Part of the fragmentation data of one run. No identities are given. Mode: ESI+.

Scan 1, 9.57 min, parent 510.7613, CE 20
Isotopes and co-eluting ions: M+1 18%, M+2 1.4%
strong (>30%): 510.764 235.108 263.102 86.097 445.256
medium (5-30%): 376.189 120.082 379.707

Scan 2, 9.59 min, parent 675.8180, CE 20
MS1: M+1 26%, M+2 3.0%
strong (>30%): 675.819 184.073
medium (5-30%): 645.330

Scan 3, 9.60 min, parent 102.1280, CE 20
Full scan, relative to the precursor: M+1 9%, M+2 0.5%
strong (>30%): 102.128

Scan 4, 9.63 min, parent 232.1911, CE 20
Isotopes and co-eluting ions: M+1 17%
strong (>30%): 85.028 232.188 118.087

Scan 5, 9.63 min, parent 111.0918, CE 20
strong (>30%): 111.092 95.061

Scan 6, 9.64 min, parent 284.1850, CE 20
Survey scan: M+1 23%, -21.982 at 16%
strong (>30%): 154.060 85.029 136.050

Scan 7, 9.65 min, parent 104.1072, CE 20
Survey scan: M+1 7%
strong (>30%): 104.107
weak (<5%): 102.131

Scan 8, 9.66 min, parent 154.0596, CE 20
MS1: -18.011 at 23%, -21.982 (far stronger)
strong (>30%): 136.049

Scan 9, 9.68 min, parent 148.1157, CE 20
strong (>30%): 76.076

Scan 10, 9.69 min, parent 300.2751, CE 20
strong (>30%): 300.277 298.347 118.087 132.078 72.082 140.145

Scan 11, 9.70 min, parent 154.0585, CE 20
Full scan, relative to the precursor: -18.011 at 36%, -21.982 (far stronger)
strong (>30%): 136.048

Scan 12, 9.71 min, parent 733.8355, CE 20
strong (>30%): 733.836
medium (5-30%): 184.074

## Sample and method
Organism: Homo sapiens
Acquired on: Bruker Impact II QqTOF
Method: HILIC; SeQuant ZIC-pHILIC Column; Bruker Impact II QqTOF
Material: serum
Clinical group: compensated NAFLD-related cirrhosis
Sample: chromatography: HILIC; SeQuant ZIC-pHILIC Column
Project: Cirrhosis-related metabolomics study
